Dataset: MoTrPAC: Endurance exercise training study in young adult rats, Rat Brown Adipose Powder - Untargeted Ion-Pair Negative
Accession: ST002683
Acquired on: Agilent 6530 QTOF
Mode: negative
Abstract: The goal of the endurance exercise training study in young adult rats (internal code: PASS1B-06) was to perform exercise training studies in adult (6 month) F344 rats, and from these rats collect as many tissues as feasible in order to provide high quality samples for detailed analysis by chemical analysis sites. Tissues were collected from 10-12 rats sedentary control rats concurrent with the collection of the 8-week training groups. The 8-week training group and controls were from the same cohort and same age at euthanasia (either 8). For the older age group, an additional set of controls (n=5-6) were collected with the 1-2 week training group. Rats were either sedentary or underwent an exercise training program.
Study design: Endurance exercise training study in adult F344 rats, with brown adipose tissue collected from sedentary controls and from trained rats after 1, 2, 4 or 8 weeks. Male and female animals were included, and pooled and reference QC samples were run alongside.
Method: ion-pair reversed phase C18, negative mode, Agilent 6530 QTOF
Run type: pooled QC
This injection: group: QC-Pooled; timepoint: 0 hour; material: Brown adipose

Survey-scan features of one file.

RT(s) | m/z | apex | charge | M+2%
864 | 984.980 | 2.8e3 | - | -
864 | 1029.996 | 2.7e3 | - | -
864 | 1066.991 | 2.6e3 | - | -
864 | 963.998 | 2.5e3 | - | -
864 | 1096.018 | 2.4e3 | - | -
864 | 1095.106 | 2.4e3 | - | -
864 | 570.306 | 2.1e3 | - | -
865 | 440.142 | 5.0e3 | 1 | -
865 | 638.040 | 4.2e3 | - | -
865 | 567.294 | 3.9e3 | - | -
865 | 1140.008 | 3.6e3 | - | -
865 | 1142.008 | 3.2e3 | - | -
865 | 1034.002 | 3.1e3 | - | -
865 | 1158.007 | 3.0e3 | - | -
865 | 993.998 | 3.0e3 | - | -
865 | 1098.007 | 3.0e3 | - | -
865 | 1162.013 | 2.9e3 | - | -
865 | 1058.001 | 2.8e3 | - | -
865 | 960.000 | 2.7e3 | - | -
866 | 503.295 | 6.6e3 | - | -
866 | 309.141 | 5.5e3 | 1 | -
866 | 1130.009 | 3.6e3 | - | -
866 | 1066.003 | 3.2e3 | - | -
866 | 1168.007 | 3.1e3 | - | -
866 | 1036.002 | 2.9e3 | - | -
866 | 1001.999 | 2.7e3 | - | -
866 | 965.996 | 2.6e3 | - | -
866 | 1018.271 | 2.5e3 | - | -
867 | 948.236 | 7.0e3 | 1 | -
867 | 358.191 | 5.9e3 | - | -
867 | 1092.013 | 3.5e3 | - | -
867 | 1106.006 | 3.4e3 | - | -
867 | 1110.003 | 3.3e3 | - | -
867 | 977.985 | 3.2e3 | - | -
867 | 1061.986 | 3.1e3 | - | -
867 | 1178.011 | 3.0e3 | - | -
867 | 991.993 | 2.9e3 | - | -
867 | 1045.996 | 2.6e3 | - | -
867 | 332.176 | 2.5e3 | - | -
867 | 566.289 | 2.4e3 | - | -
867 | 999.997 | 2.3e3 | - | -
867 | 801.956 | 2.3e3 | - | -
867 | 893.988 | 2.2e3 | - | -
867 | 945.996 | 2.1e3 | - | -
868 | 976.942 | 8.2e3 | - | -
868 | 787.218 | 7.7e3 | 1 | -
868 | 702.245 | 7.2e3 | 1 | -
868 | 520.267 | 6.2e3 | - | -
868 | 617.270 | 5.9e3 | 1 | 21
868 | 957.166 | 5.6e3 | 1 | 22
868 | 1042.139 | 5.3e3 | 1 | -
868 | 379.141 | 4.9e3 | - | -
868 | 595.289 | 4.8e3 | 1 | -
868 | 1127.114 | 3.9e3 | 1 | 34
868 | 1120.008 | 3.3e3 | - | -
868 | 1078.004 | 3.1e3 | - | -
868 | 1032.001 | 3.0e3 | - | -
868 | 1164.012 | 3.0e3 | - | -
868 | 1076.006 | 2.9e3 | - | -
868 | 1009.997 | 2.7e3 | - | -
868 | 1196.006 | 2.7e3 | - | -
868 | 951.992 | 2.7e3 | - | -
868 | 919.995 | 2.3e3 | - | -
868 | 911.992 | 2.2e3 | - | -
868 | 970.216 | 2.1e3 | - | -
868 | 929.996 | 2.1e3 | - | -
869 | 891.963 | 1.0e4 | 1 | -
869 | 503.361 | 9.2e3 | - | -
869 | 872.193 | 7.7e3 | 1 | 21
869 | 1061.911 | 6.3e3 | - | -
869 | 1146.885 | 5.6e3 | 1 | -
869 | 1016.000 | 3.4e3 | - | -
869 | 995.994 | 3.2e3 | - | -
869 | 1186.016 | 3.0e3 | - | -
869 | 1146.004 | 3.0e3 | - | -
869 | 1006.000 | 2.7e3 | - | -
869 | 1055.998 | 2.3e3 | - | -
869 | 131.940 | 2.3e3 | - | -
869 | 947.990 | 2.1e3 | - | -
870 | 794.922 | 4.3e3 | - | -
870 | 472.322 | 4.2e3 | - | -
870 | 1154.008 | 3.2e3 | - | -
870 | 1013.994 | 2.8e3 | - | -
870 | 115.916 | 2.6e3 | - | -
870 | 1188.154 | 2.3e3 | - | -
871 | 494.278 | 3.8e3 | - | -
871 | 1023.999 | 3.2e3 | - | -
871 | 1028.001 | 3.1e3 | - | -
871 | 1025.997 | 2.7e3 | - | -
872 | 402.218 | 8.9e3 | - | -
872 | 494.313 | 3.2e3 | 1 | -
872 | 1112.010 | 3.2e3 | - | -
872 | 969.996 | 2.5e3 | - | -
873 | 388.232 | 8.6e3 | - | -
873 | 1044.296 | 6.6e3 | 1 | -
873 | 291.186 | 3.3e3 | - | -
873 | 1040.010 | 2.5e3 | - | -
873 | 913.993 | 2.2e3 | - | -
874 | 564.295 | 6.6e3 | - | -
874 | 586.286 | 3.7e3 | - | -
874 | 756.225 | 2.1e3 | - | -
875 | 581.314 | 4.1e3 | - | -
875 | 419.169 | 3.3e3 | - | -
875 | 1100.004 | 2.8e3 | - | -
875 | 490.354 | 2.3e3 | - | -
875 | 570.311 | 2.2e3 | - | -
876 | 683.237 | 1.1e4 | 1 | -
876 | 529.315 | 8.1e3 | 1 | -
876 | 768.211 | 6.5e3 | 1 | -
876 | 853.185 | 5.5e3 | - | -
876 | 974.259 | 3.8e3 | 1 | -
876 | 283.229 | 3.6e3 | - | -
876 | 1160.912 | 3.6e3 | - | -
876 | 283.251 | 2.7e3 | - | -
876 | 592.307 | 2.1e3 | - | -
877 | 384.210 | 2.9e3 | - | -
877 | 1110.011 | 2.3e3 | - | -
877 | 858.157 | 2.3e3 | - | -
877 | 822.586 | 2.1e3 | - | -
878 | 745.447 | 9.5e3 | 1 | -
878 | 518.254 | 7.8e3 | - | -
878 | 505.331 | 7.3e3 | - | -
878 | 279.156 | 7.3e3 | - | -
878 | 227.195 | 7.0e3 | - | -
878 | 990.965 | 5.6e3 | - | -
878 | 767.428 | 5.4e3 | 1 | -
878 | 489.349 | 4.4e3 | - | -
878 | 754.502 | 3.7e3 | - | -
878 | 688.206 | 3.5e3 | - | -
878 | 937.379 | 3.0e3 | - | -
878 | 527.310 | 2.7e3 | - | -
878 | 730.595 | 2.5e3 | - | -
878 | 402.281 | 2.3e3 | - | -
878 | 737.417 | 2.1e3 | - | -
879 | 900.234 | 1.0e4 | 1 | 21
879 | 905.987 | 8.3e3 | 1 | 20
879 | 985.210 | 7.4e3 | 1 | 24
879 | 844.925 | 5.8e3 | - | -
879 | 323.161 | 5.2e3 | 1 | -
879 | 374.154 | 4.0e3 | - | -
879 | 1064.432 | 2.9e3 | 1 | -
880 | 393.161 | 9.8e3 | 1 | -
880 | 808.569 | 8.3e3 | 1 | 32
880 | 557.413 | 7.3e3 | - | -
880 | 824.537 | 6.4e3 | 1 | -
880 | 816.260 | 5.9e3 | 1 | -
880 | 1070.181 | 5.2e3 | 1 | -
880 | 611.360 | 4.9e3 | - | -
880 | 1155.154 | 3.9e3 | - | -
880 | 647.311 | 3.9e3 | - | -
880 | 1075.954 | 3.9e3 | - | -
880 | 752.476 | 2.9e3 | - | -
880 | 565.320 | 2.8e3 | - | -
880 | 568.087 | 2.6e3 | - | -
881 | 506.190 | 1.1e4 | - | -
881 | 378.222 | 8.5e3 | - | -
881 | 398.137 | 5.7e3 | - | -
881 | 734.393 | 5.2e3 | - | -
882 | 1070.189 | 6.5e3 | - | -
882 | 1000.279 | 5.8e3 | 1 | -
882 | 603.291 | 5.2e3 | - | -
882 | 1155.166 | 3.8e3 | - | -
882 | 1020.305 | 3.7e3 | 1 | -
882 | 600.317 | 2.8e3 | - | -
882 | 578.360 | 2.5e3 | - | -
882 | 551.303 | 2.5e3 | - | -
882 | 269.205 | 2.3e3 | - | -
884 | 481.248 | 4.4e3 | - | -
884 | 498.253 | 2.9e3 | - | -
884 | 637.346 | 2.2e3 | - | -
885 | 529.278 | 1.1e4 | - | -
885 | 730.604 | 3.7e3 | - | -
885 | 555.289 | 3.3e3 | - | -
885 | 556.291 | 2.1e3 | - | -
885 | 475.335 | 2.1e3 | - | -
887 | 568.348 | 3.1e3 | - | -
888 | 569.273 | 9.0e3 | - | -
888 | 765.243 | 6.1e3 | - | -
888 | 486.877 | 5.7e3 | - | -
888 | 401.899 | 4.8e3 | - | -
888 | 656.831 | 4.6e3 | - | -
888 | 253.217 | 4.5e3 | - | -
888 | 894.945 | 4.1e3 | - | -
888 | 1046.346 | 2.3e3 | 1 | -
889 | 130.944 | 8.6e3 | - | -
889 | 404.248 | 8.0e3 | - | -
889 | 823.257 | 5.4e3 | 1 | -
889 | 629.246 | 3.9e3 | - | -
889 | 561.358 | 3.7e3 | - | -
889 | 908.234 | 3.0e3 | 1 | -
889 | 896.340 | 2.8e3 | - | -
889 | 494.331 | 2.7e3 | - | -
889 | 546.290 | 2.2e3 | - | -
889 | 993.211 | 2.2e3 | - | -
890 | 557.427 | 7.0e3 | 1 | -
890 | 496.312 | 5.0e3 | - | -
890 | 662.331 | 4.3e3 | - | -
890 | 132.924 | 3.5e3 | - | -
890 | 337.186 | 2.4e3 | - | -
890 | 493.339 | 2.2e3 | - | -
